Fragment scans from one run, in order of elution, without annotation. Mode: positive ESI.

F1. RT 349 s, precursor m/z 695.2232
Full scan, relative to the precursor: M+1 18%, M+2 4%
191.0447 (0.03)
359.1055 (0.20)
381.0890 (0.03)
527.1622 (1.00)
549.1478 (0.07)
695.2173 (0.20)

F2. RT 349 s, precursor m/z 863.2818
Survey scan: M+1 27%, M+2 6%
191.0467 (0.03)
359.1055 (0.04)
381.0890 (0.02)
527.1622 (0.88)
549.1478 (0.06)
695.2210 (0.33)
717.2029 (0.22)
863.2841 (1.00)

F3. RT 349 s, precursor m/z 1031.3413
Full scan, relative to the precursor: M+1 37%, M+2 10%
164.9693 (0.01)
191.0447 (0.01)
286.9296 (0.01)
359.0948 (0.02)
379.9211 (0.01)
381.0835 (0.01)
440.1806 (0.01)
492.5151 (0.01)
503.1670 (0.01)
517.2707 (0.01)
525.5211 (0.01)
527.1686 (0.14)
528.1791 (0.01)
549.1675 (0.02)
695.2210 (0.22)
717.1954 (0.05)
739.1982 (0.01)
863.2717 (0.23)
864.2713 (0.01)
885.2658 (0.15)
1028.1439 (0.01)
1031.3369 (1.00)

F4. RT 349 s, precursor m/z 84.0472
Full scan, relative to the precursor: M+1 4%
41.0402 (0.17)
42.0356 (0.15)
44.0137 (0.08)
55.0182 (0.05)
56.0519 (1.00)
84.0474 (0.40)

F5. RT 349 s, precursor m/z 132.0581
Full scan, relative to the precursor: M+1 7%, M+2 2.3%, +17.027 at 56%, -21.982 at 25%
40.9313 (0.02)
41.0402 (0.19)
42.0402 (0.03)
43.0282 (0.14)
44.0482 (0.42)
44.9831 (0.03)
48.9473 (0.02)
54.9338 (0.02)
55.0547 (0.02)
56.0498 (0.22)
57.0569 (0.03)
58.0645 (0.11)
60.0342 (0.03)
68.0503 (1.00)
69.0416 (0.03)
72.0515 (0.03)
84.0449 (0.39)
85.0541 (0.03)
86.0602 (0.43)
87.0395 (0.03)
90.0546 (0.03)
132.0565 (0.03)

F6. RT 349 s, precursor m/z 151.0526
40.0283 (0.21)
40.9160 (0.21)
41.0384 (0.21)
41.9800 (0.21)
43.0420 (0.21)
44.0296 (0.21)
45.9115 (0.21)
51.9546 (0.21)
62.0147 (0.21)
62.9289 (0.21)
66.9810 (0.21)
68.0538 (0.25)
68.9611 (0.21)
69.9743 (0.21)
74.1022 (0.21)
76.1093 (0.21)
77.0723 (0.21)
78.0315 (0.21)
81.0900 (0.25)
84.0449 (0.21)
85.0502 (0.21)
86.0498 (1.00)

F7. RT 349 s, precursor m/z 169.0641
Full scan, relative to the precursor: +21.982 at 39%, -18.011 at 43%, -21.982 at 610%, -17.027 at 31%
40.0185 (0.07)
43.9662 (0.07)
45.0538 (0.07)
46.0373 (0.07)
46.9765 (0.07)
47.9184 (0.07)
55.0276 (0.07)
56.0487 (0.07)
56.9816 (0.07)
58.0742 (0.07)
63.8868 (0.07)
67.0546 (0.17)
81.0596 (0.09)
96.0485 (0.26)
98.0477 (0.09)
106.0619 (0.09)
109.0395 (0.09)
123.0660 (0.09)
124.0377 (1.00)
134.0683 (0.49)
151.0486 (0.43)
152.0763 (0.17)

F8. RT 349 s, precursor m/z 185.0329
40.0060 (0.17)
55.9814 (0.34)
56.9689 (0.17)
60.0822 (0.17)
61.0863 (0.17)
65.9670 (0.17)
67.9831 (0.69)
70.0225 (0.17)
71.0754 (0.17)
72.0706 (0.17)
72.9573 (0.17)
81.9948 (0.17)
82.9827 (0.17)
83.9766 (0.17)
87.1038 (0.69)
96.0113 (0.69)
97.9934 (0.69)
98.9850 (0.34)
102.9687 (0.34)
121.9989 (0.34)
124.0111 (1.00)
125.0021 (0.17)

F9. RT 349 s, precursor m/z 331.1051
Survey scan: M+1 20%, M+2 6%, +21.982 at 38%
70.0684 (0.02)
124.0095 (0.55)
139.0210 (0.08)
141.0366 (0.11)
167.0208 (0.03)
185.0303 (1.00)
203.0396 (0.08)
242.0474 (0.02)
296.0688 (0.02)
313.0937 (0.11)

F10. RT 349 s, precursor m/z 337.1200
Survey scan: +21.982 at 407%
173.0349 (0.06)
185.0284 (0.03)
191.0467 (1.00)
209.0428 (0.04)
319.1003 (0.02)

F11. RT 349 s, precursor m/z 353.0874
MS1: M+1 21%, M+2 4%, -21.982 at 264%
55.0620 (0.02)
58.9417 (0.02)
124.0142 (0.05)
146.9811 (0.02)
162.9987 (0.02)
173.0405 (0.12)
173.9846 (0.02)
185.0361 (0.02)
189.0048 (0.05)
189.9856 (0.02)
191.0447 (0.73)
195.9495 (0.02)
207.0098 (1.00)
225.0278 (0.12)
264.0379 (0.05)
282.0467 (0.13)
317.0700 (0.10)
318.0367 (0.05)
335.0735 (0.46)
336.0621 (0.12)
337.1089 (0.07)
353.0828 (0.90)

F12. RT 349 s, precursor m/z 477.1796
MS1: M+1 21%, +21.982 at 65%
185.0303 (0.16)
313.0912 (0.23)
314.0767 (0.22)
331.1031 (1.00)
353.0881 (0.02)

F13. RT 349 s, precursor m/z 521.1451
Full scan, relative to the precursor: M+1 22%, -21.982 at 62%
191.0408 (0.14)
207.0239 (0.04)
313.1011 (0.02)
314.0866 (0.02)
331.1057 (0.05)
353.0881 (1.00)
357.0657 (0.04)
358.0436 (0.02)
375.0717 (0.47)
503.1386 (0.02)
519.1070 (0.02)
521.1487 (1.00)

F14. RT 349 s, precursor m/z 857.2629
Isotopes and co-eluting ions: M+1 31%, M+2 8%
353.0828 (0.05)
375.0717 (0.04)
521.1519 (0.12)
527.1783 (0.02)
543.1212 (0.05)
565.1263 (0.02)
673.2348 (0.07)
689.2089 (0.52)
690.2164 (0.02)
693.1733 (0.02)
695.2099 (0.02)
709.0029 (0.02)
711.1824 (0.61)
851.2526 (0.02)
857.2660 (1.00)

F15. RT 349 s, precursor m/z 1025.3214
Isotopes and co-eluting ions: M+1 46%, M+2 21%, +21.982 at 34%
521.1390 (0.02)
527.1750 (0.01)
543.1506 (0.01)
565.0995 (0.01)
673.2458 (0.02)
689.2052 (0.13)
695.2396 (0.01)
709.0066 (0.01)
711.1786 (0.14)
733.1811 (0.02)
857.2701 (0.13)
863.2676 (0.01)
879.2548 (0.32)
1022.1414 (0.01)
1025.3204 (1.00)

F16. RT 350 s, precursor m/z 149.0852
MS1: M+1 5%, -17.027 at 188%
41.0393 (0.10)
56.0509 (0.26)
57.0581 (0.03)
58.0582 (0.02)
65.0412 (0.05)
84.0475 (1.00)
85.0529 (0.14)
86.0512 (0.84)
87.0396 (0.02)
132.0599 (0.05)

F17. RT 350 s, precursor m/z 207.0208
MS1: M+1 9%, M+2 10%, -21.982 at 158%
46.0088 (0.12)
56.0519 (0.14)
57.0485 (0.14)
72.0957 (0.14)
76.9750 (0.12)
77.0946 (0.12)
80.9610 (0.12)
82.9995 (0.12)
84.0462 (1.00)
84.9026 (0.12)
85.0555 (0.14)
86.0512 (0.87)
87.0291 (0.12)
88.0323 (0.12)
91.1274 (0.12)
133.8310 (0.12)
135.0825 (0.12)
138.1294 (0.12)
139.8675 (0.12)
142.1572 (0.12)
142.8316 (0.12)
145.0521 (0.12)

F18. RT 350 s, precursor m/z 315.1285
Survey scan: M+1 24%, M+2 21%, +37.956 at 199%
70.0661 (0.03)
124.0378 (0.03)
141.0551 (0.03)
151.0522 (1.00)
152.0349 (0.45)
169.0632 (0.44)
181.0511 (0.03)
189.0591 (0.03)
208.1013 (0.03)
226.0749 (0.05)
227.0586 (0.09)
252.0983 (0.03)
279.1068 (0.03)
297.1220 (0.05)

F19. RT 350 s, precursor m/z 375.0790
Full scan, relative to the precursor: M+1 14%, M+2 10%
86.0981 (0.04)
102.0496 (0.04)
102.8690 (0.04)
108.9149 (0.04)
115.0911 (0.04)
141.0551 (0.04)
147.1193 (0.04)
151.0574 (0.18)
152.0384 (0.15)
169.0632 (0.11)
183.1200 (0.11)
191.0527 (0.15)
197.9852 (0.04)
207.0242 (1.00)
227.0501 (0.04)
234.1437 (0.04)
242.0849 (0.04)
245.0744 (0.04)
253.1727 (0.07)
262.1576 (0.11)
274.1910 (0.04)
288.2097 (0.04)

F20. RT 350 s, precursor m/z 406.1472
77.9087 (0.02)
116.0747 (0.02)
126.0557 (0.02)
148.0361 (0.02)
185.0076 (0.02)
186.0777 (0.02)
203.0538 (0.02)
204.0905 (0.02)
207.0181 (0.05)
208.0628 (0.03)
226.0813 (0.03)
244.0963 (0.03)
247.9716 (0.02)
260.9008 (0.02)
262.1530 (0.02)
305.0889 (0.06)
309.1254 (0.02)
328.1107 (0.02)
359.2657 (0.02)
375.2519 (0.02)
388.1424 (0.11)
406.1440 (1.00)

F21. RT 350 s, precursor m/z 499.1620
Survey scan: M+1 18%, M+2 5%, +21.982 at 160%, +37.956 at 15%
207.0121 (0.02)
335.0791 (0.02)
353.0885 (1.00)

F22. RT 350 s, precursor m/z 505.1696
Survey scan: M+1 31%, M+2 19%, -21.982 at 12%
151.0505 (0.04)
169.0596 (0.06)
173.0351 (0.03)
191.0469 (0.76)
261.1324 (0.04)
325.0478 (0.04)
337.1145 (0.40)
341.0818 (0.09)
342.0844 (0.04)
353.0859 (0.22)
359.1059 (1.00)
381.1004 (0.03)
499.1311 (0.03)

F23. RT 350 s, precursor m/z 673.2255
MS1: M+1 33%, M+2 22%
147.0767 (0.02)
169.0577 (0.02)
191.0488 (0.18)
207.0323 (0.02)
257.7482 (0.02)
259.8033 (0.02)
337.1068 (0.11)
341.0688 (0.02)
342.0688 (0.02)
359.0872 (0.17)
364.0095 (0.02)
381.0812 (0.04)
415.0887 (0.04)
491.1350 (0.04)
505.1682 (0.55)
509.1401 (0.24)
521.1396 (0.02)
525.5474 (0.02)
527.1595 (0.99)
528.1862 (0.02)
551.6674 (0.02)
673.2283 (1.00)

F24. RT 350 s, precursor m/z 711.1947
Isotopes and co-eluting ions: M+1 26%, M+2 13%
191.0450 (0.03)
207.0201 (0.06)
359.1059 (0.19)
375.0831 (0.27)
381.0894 (0.05)
397.0698 (0.06)
505.1777 (0.08)
509.1497 (0.05)
527.1595 (0.65)
541.4593 (0.03)
543.1382 (1.00)
565.1303 (0.15)
673.2174 (0.11)
695.2366 (0.03)

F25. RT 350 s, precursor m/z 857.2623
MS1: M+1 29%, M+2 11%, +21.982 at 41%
359.1059 (0.02)
375.0858 (0.02)
521.1493 (0.08)
527.1725 (0.13)
543.1512 (0.07)
565.1336 (0.02)
598.9299 (0.02)
673.2137 (0.05)
689.2097 (0.44)
690.2136 (0.02)
693.1557 (0.02)
695.2070 (0.02)
705.1919 (0.02)
711.1907 (0.71)
712.1768 (0.02)
857.2629 (1.00)

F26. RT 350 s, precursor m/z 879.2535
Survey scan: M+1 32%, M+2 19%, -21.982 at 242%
142.9441 (0.03)
155.8202 (0.03)
175.0300 (0.03)
207.0222 (0.03)
208.1378 (0.03)
208.7851 (0.03)
243.1663 (0.03)
359.1032 (0.06)
375.0885 (0.09)
397.0782 (0.03)
521.1493 (0.09)
527.1628 (0.28)
528.1765 (0.06)
541.4658 (0.03)
543.1382 (1.00)
549.1451 (0.03)
689.2097 (0.11)
695.2255 (0.34)
711.1870 (0.63)
733.1896 (0.36)
734.1641 (0.06)
857.2588 (0.30)

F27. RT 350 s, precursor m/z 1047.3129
135.8644 (0.01)
136.1365 (0.01)
139.0178 (0.01)
332.6781 (0.01)
375.0804 (0.01)
408.4868 (0.01)
527.1725 (0.04)
528.2023 (0.01)
543.1447 (0.07)
545.4070 (0.01)
644.8508 (0.01)
689.1912 (0.01)
695.2219 (0.09)
711.1982 (0.36)
712.1805 (0.01)
733.1591 (0.04)
857.2753 (0.03)
863.2810 (0.09)
879.2642 (0.20)
901.2319 (0.12)
1044.0957 (0.03)
1047.3042 (1.00)

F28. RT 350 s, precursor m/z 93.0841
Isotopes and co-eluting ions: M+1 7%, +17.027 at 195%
41.0330 (0.05)
42.0429 (0.05)
42.9794 (0.04)
44.0259 (0.04)
44.9991 (0.18)
46.0393 (0.18)
48.9169 (0.04)
49.0605 (1.00)
58.0614 (0.04)
59.0518 (0.04)
64.0296 (0.04)
65.0355 (0.04)
65.9865 (0.04)
69.9250 (0.04)
70.0496 (0.04)
71.0139 (0.04)
71.9025 (0.04)
73.0559 (0.04)
74.0636 (0.04)
75.0684 (0.05)
78.0837 (0.04)
83.9329 (0.04)

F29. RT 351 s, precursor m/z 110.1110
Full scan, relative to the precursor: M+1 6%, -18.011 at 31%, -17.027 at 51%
41.0366 (0.06)
42.0429 (0.05)
44.0585 (0.04)
45.0651 (0.12)
46.0373 (0.15)
49.0595 (1.00)
72.0539 (0.04)
73.0595 (0.17)
74.0672 (0.09)
93.0831 (0.12)

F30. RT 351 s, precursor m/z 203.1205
49.0585 (0.32)
55.0537 (0.06)
56.0530 (0.06)
60.0539 (0.09)
70.0661 (1.00)
71.0506 (0.25)
72.0826 (0.09)
73.0583 (0.12)
74.0660 (0.06)
86.0629 (0.06)
88.0824 (0.09)
93.0885 (0.06)
98.0631 (0.49)
100.0788 (0.06)
112.0896 (0.12)
114.0592 (0.06)
115.0896 (0.06)
116.0793 (0.06)
126.0588 (0.06)
130.1017 (0.06)
144.0721 (0.09)
175.1304 (0.09)

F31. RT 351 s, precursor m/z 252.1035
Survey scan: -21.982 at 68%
59.0518 (0.50)
60.0539 (0.50)
70.0696 (1.00)
101.0653 (0.50)
101.8595 (0.50)
102.0525 (0.50)
117.0686 (0.50)
126.0699 (0.50)
130.0344 (0.50)
132.0583 (0.50)
136.0774 (1.00)
138.0964 (0.50)
144.0687 (1.00)
166.8322 (0.43)
175.1100 (0.50)
179.9559 (0.50)
191.0896 (0.50)
206.0890 (0.50)
208.1013 (0.50)
220.8147 (0.50)
234.1609 (0.50)
244.8589 (0.50)

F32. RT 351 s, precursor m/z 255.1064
43.0199 (0.04)
55.0182 (0.03)
57.0390 (0.04)
59.0497 (0.04)
69.0359 (0.04)
71.0151 (0.03)
73.0295 (0.06)
78.0365 (0.03)
80.0506 (0.03)
85.0296 (0.06)
97.0276 (0.03)
106.0302 (0.09)
115.0384 (0.03)
123.0568 (1.00)

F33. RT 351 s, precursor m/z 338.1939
60.0561 (0.07)
70.0637 (0.14)
72.0826 (0.04)
97.0803 (0.04)
99.0523 (0.04)
112.0896 (0.07)
116.0762 (0.07)
123.0599 (0.14)
136.0840 (0.04)
140.0887 (0.04)
157.1087 (0.04)
173.0333 (0.07)
174.0385 (0.04)
175.1211 (0.18)
188.1057 (0.04)
191.0411 (1.00)
192.0447 (0.71)
199.1060 (0.04)
206.0890 (0.04)
210.0481 (0.07)
302.0844 (0.07)
320.1081 (0.11)

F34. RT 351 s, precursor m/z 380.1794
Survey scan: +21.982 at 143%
81.0369 (0.15)
84.0488 (0.31)
96.0500 (0.15)
97.0318 (0.31)
98.0575 (0.15)
126.0572 (1.00)
130.0552 (0.15)
138.0601 (0.31)
144.0704 (0.62)
146.9796 (0.15)
177.0943 (0.46)
180.9244 (0.15)
186.0835 (0.46)
191.0450 (0.46)
192.0544 (0.31)
204.1025 (0.31)
210.0277 (0.15)
231.0978 (0.15)
236.1090 (0.15)
258.1139 (0.15)
267.1003 (0.31)
282.1084 (0.15)

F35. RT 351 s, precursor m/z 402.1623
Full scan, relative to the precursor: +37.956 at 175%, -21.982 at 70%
84.0849 (0.22)
104.0469 (0.11)
126.0793 (0.11)
129.1066 (0.11)
137.0678 (0.11)
147.0631 (0.11)
168.0087 (0.11)
171.1197 (0.11)
186.0950 (0.11)
191.0430 (0.11)
199.0802 (0.32)
215.0143 (0.11)
226.0707 (0.43)
244.0985 (0.22)
252.1050 (0.11)
282.1107 (0.11)
285.1189 (0.11)
287.0919 (0.11)
295.1920 (0.11)
301.0130 (0.11)
331.1317 (0.32)
402.1575 (1.00)

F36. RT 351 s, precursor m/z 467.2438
104.1114 (0.20)
115.0866 (0.20)
130.0488 (0.20)
140.0571 (0.20)
158.0862 (0.20)
177.0849 (0.20)
182.0717 (0.20)
191.0469 (0.20)
213.0939 (0.20)
226.0918 (0.20)
251.1019 (0.20)
278.1591 (0.20)
279.1326 (0.20)
286.1711 (0.20)
301.1325 (0.17)
304.0367 (0.17)
304.1666 (1.00)
321.1726 (0.60)
339.0655 (0.20)
362.0627 (0.20)
419.2192 (0.20)
449.2380 (0.20)

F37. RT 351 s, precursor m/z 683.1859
205.0070 (0.05)
352.2282 (0.05)
359.1006 (0.05)
390.9994 (0.05)
410.1786 (0.05)
467.2394 (0.11)
487.1317 (0.05)
496.6694 (0.05)
497.0547 (0.05)
506.8279 (0.05)
509.1021 (0.05)
515.1448 (0.22)
519.0884 (0.05)
521.1396 (0.05)
524.1662 (0.05)
527.1725 (0.05)
528.1765 (0.05)
529.1168 (0.05)
537.1089 (0.53)
559.9538 (0.05)
643.9803 (0.05)
683.1906 (1.00)

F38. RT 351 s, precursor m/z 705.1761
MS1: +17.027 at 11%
60.9108 (0.06)
62.0469 (0.06)
75.9011 (0.06)
184.0817 (0.06)
284.2794 (0.06)
323.1806 (0.06)
328.6888 (0.06)
353.1044 (0.06)
359.0979 (0.06)
359.3350 (0.06)
369.0543 (0.13)
375.0559 (0.06)
468.4279 (0.06)
521.1396 (0.63)
527.1563 (0.19)
537.1187 (0.64)
541.0996 (0.13)
559.0994 (0.66)
683.1869 (0.13)
683.3522 (0.13)
689.1986 (0.13)
705.1658 (1.00)

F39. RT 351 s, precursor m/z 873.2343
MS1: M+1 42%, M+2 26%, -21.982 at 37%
136.0037 (0.06)
195.0125 (0.06)
218.2265 (0.11)
277.8544 (0.06)
335.2412 (0.06)
337.1119 (0.06)
359.1112 (0.06)
384.1518 (0.06)
418.3737 (0.06)
456.5504 (0.06)
494.1295 (0.06)
504.9061 (0.06)
521.1461 (0.17)
527.1595 (0.17)
529.1556 (0.06)
537.1219 (0.17)
559.1027 (0.17)
689.2023 (0.61)
695.2219 (0.11)
705.1769 (0.32)
727.1515 (1.00)
873.2361 (0.85)

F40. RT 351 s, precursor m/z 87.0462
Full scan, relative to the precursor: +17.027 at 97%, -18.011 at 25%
40.0283 (0.19)
41.0403 (0.19)
42.0448 (0.09)
43.0209 (0.38)
44.0166 (0.19)
45.0359 (1.00)
46.0345 (0.08)
54.9151 (0.08)
57.0857 (0.08)
57.9116 (0.08)
60.8966 (0.08)
63.0863 (0.08)
65.0390 (0.08)
66.9765 (0.08)
73.0632 (0.08)
74.9151 (0.08)
77.0145 (0.08)
77.9869 (0.08)
78.9418 (0.08)
83.1187 (0.08)
87.0475 (0.19)

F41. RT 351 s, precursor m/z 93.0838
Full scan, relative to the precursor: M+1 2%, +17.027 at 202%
41.0358 (0.03)
42.0421 (0.06)
43.0476 (0.03)
45.0322 (0.10)
46.0393 (0.10)
47.0759 (0.03)
49.0586 (1.00)
50.0648 (0.03)
74.0624 (0.05)
93.0859 (0.05)

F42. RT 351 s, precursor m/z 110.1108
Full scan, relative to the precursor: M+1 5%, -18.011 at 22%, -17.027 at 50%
41.0367 (0.05)
42.0430 (0.09)
44.0586 (0.03)
45.0652 (0.12)
46.0374 (0.15)
49.0596 (1.00)
72.0528 (0.05)
73.0608 (0.18)
74.0660 (0.09)
93.0845 (0.11)

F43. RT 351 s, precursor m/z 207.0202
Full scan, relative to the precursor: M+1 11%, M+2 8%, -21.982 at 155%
41.0385 (0.04)
52.9992 (0.02)
56.0520 (0.29)
57.0348 (0.04)
64.0195 (0.02)
66.0310 (0.02)
67.0444 (0.02)
84.0463 (1.00)
85.0296 (0.08)
95.0117 (0.02)
116.0188 (0.02)
148.1149 (0.02)
199.0388 (0.02)

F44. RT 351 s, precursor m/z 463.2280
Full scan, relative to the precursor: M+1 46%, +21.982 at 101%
42.9269 (0.19)
72.0791 (0.19)
104.0685 (0.19)
129.0716 (0.19)
130.0490 (0.37)
133.0664 (0.37)
147.0803 (0.37)
157.0631 (0.37)
175.0710 (0.19)
185.0326 (0.37)
191.0432 (0.19)
199.1399 (0.37)
220.0929 (0.37)
244.1427 (0.37)
295.1464 (0.37)
307.1374 (0.56)
313.0993 (0.37)
317.0882 (0.74)
329.1249 (0.37)
331.1089 (1.00)
342.0249 (0.74)
463.2294 (0.56)

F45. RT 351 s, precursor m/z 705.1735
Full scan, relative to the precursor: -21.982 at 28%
168.2184 (0.07)
170.0626 (0.07)
181.9221 (0.07)
183.0289 (0.07)
191.0432 (0.07)
207.0143 (0.07)
289.8777 (0.07)
303.1726 (0.07)
307.1447 (0.07)
313.1018 (0.07)
314.8898 (0.07)
317.0882 (0.07)
346.0967 (0.07)
369.0654 (0.14)
375.0644 (0.14)
486.2702 (0.14)
521.1433 (0.69)
537.1289 (0.91)
541.0837 (0.14)
542.0911 (0.21)
559.0999 (0.80)
705.1738 (1.00)

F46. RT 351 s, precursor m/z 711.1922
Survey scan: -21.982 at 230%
113.9423 (0.03)
191.0432 (0.06)
207.0284 (0.06)
231.1579 (0.03)
286.1618 (0.03)
355.3583 (0.03)
359.1062 (0.15)
375.0753 (0.30)
381.0815 (0.08)
395.8501 (0.03)
397.0533 (0.06)
451.5110 (0.03)
521.1497 (0.03)
527.1600 (0.57)
537.1321 (0.06)
542.2416 (0.06)
543.1354 (1.00)
559.1066 (0.06)
565.1208 (0.20)
673.2362 (0.06)
689.2103 (0.06)
705.2149 (0.06)

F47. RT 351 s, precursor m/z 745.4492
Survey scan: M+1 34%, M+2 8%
745.4525 (1.00)

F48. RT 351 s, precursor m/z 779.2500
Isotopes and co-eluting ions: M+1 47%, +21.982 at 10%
527.1568 (0.02)
745.4525 (1.00)

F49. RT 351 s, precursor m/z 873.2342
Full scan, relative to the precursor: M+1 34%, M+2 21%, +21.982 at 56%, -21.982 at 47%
88.0575 (0.06)
218.9248 (0.06)
231.7758 (0.06)
240.8599 (0.06)
276.0608 (0.06)
332.8629 (0.06)
381.0843 (0.13)
388.1676 (0.06)
406.4531 (0.06)
483.3058 (0.06)
521.1401 (0.13)
525.0422 (0.06)
527.1697 (0.19)
537.1321 (0.13)
581.0844 (0.13)
689.2029 (0.41)
695.2150 (0.19)
705.1888 (0.62)
727.1673 (0.86)
776.2928 (0.13)
863.2529 (0.13)
873.2369 (1.00)

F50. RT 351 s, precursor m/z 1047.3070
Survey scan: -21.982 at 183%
63.9330 (0.04)
85.0167 (0.04)
142.8199 (0.04)
247.8347 (0.04)
302.3705 (0.04)
359.0956 (0.04)
412.3135 (0.04)
527.1729 (0.08)
543.1354 (0.12)
563.1814 (0.04)
689.2214 (0.04)
695.2372 (0.16)
705.1851 (0.04)
711.1951 (0.24)
717.2156 (0.04)
727.1673 (0.08)
863.2653 (0.12)
873.2494 (0.12)
879.2482 (0.12)
901.2200 (0.33)
1016.2750 (0.08)
1047.3187 (1.00)

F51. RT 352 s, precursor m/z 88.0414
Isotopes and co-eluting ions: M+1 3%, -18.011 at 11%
42.0348 (1.00)
43.0191 (0.20)
44.0548 (0.20)
45.0001 (0.20)
46.0393 (0.20)
47.0007 (0.17)
48.0607 (0.17)
48.9356 (0.17)
60.0420 (0.17)
62.0713 (0.17)
65.0458 (0.17)
70.0285 (0.17)
81.9123 (0.17)
82.0561 (0.17)
82.9906 (0.17)
84.0515 (0.17)

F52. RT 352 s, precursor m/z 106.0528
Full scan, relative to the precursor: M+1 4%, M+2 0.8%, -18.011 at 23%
42.0348 (1.00)
43.0181 (0.08)
60.0464 (0.89)

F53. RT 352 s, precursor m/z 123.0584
41.0259 (0.09)
42.0348 (1.00)
43.0255 (0.02)
51.0219 (0.04)
53.0402 (0.04)
54.9964 (0.02)
60.0453 (0.54)
68.0493 (0.02)
70.0309 (0.02)
78.0366 (0.11)
79.0442 (0.02)
80.0507 (0.43)
82.0561 (0.04)
96.0446 (0.02)
123.0601 (0.06)

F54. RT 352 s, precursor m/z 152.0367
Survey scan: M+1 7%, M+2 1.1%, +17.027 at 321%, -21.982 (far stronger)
56.0509 (0.11)
84.0463 (1.00)

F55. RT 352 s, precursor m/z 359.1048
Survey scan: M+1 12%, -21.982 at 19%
173.0371 (0.04)
175.1250 (0.02)
191.0471 (1.00)
261.1371 (0.02)

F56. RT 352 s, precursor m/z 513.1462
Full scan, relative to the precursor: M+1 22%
177.0309 (0.26)
191.0451 (1.00)
192.0488 (0.03)
337.1071 (0.03)
345.0882 (0.70)
348.9839 (0.03)
353.0915 (0.04)
359.1062 (0.19)
367.0756 (0.08)
375.0807 (0.04)
381.0952 (0.04)
499.1284 (0.03)
505.1560 (0.04)

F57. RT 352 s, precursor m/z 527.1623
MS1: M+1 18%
191.0451 (0.81)
359.1089 (1.00)
381.0815 (0.16)
527.1633 (0.22)

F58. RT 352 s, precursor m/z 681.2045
177.0309 (0.02)
191.0471 (0.34)
213.0120 (0.02)
233.8837 (0.02)
250.0987 (0.02)
261.1258 (0.02)
278.6963 (0.02)
334.0614 (0.04)
334.7630 (0.02)
337.1251 (0.02)
345.0909 (0.12)
359.1089 (0.72)
367.0836 (0.04)
381.0788 (0.06)
513.1472 (1.00)
527.1665 (0.34)
527.2988 (0.04)
535.1342 (0.12)
543.1321 (0.04)
549.1555 (0.08)
673.2325 (0.04)
681.2126 (0.26)

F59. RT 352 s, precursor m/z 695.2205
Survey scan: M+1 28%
191.0451 (0.10)
359.1062 (0.19)
381.0870 (0.05)
513.1631 (0.03)
527.1697 (1.00)
549.1456 (0.13)
695.2261 (0.20)

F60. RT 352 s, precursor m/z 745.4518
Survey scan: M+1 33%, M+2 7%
745.4525 (1.00)

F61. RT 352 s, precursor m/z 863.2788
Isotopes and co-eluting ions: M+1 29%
527.1568 (0.02)
745.4564 (1.00)
863.2818 (0.03)

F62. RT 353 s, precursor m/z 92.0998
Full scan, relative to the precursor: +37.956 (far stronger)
40.0301 (0.17)
41.0375 (0.79)
41.9173 (0.05)
42.0439 (1.00)
44.0604 (0.23)
45.0652 (0.98)
46.0717 (0.55)
47.0681 (0.11)
48.0743 (0.05)
49.9763 (0.05)
51.9922 (0.05)
54.0231 (0.05)
56.0246 (0.05)
57.0729 (0.05)
57.9116 (0.05)
60.0539 (0.06)
61.0831 (0.06)
62.9858 (0.05)
72.0528 (0.11)
73.0619 (0.54)
74.0672 (0.69)
92.1000 (0.11)

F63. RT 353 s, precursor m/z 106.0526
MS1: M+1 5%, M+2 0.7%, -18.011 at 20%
42.0357 (0.87)
43.0181 (0.08)
60.0463 (1.00)

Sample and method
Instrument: ABI Sciex 6600 TripleTOF
Study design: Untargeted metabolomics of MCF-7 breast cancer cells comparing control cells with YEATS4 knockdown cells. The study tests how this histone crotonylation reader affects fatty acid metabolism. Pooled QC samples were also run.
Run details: run type: pooled QC; chromatography: Reversed phase; ACQUITY UPLC BEH Amide (100 x 2.1mm,1.7um); sample source: MCF-7 cell; treatment: quality control
Data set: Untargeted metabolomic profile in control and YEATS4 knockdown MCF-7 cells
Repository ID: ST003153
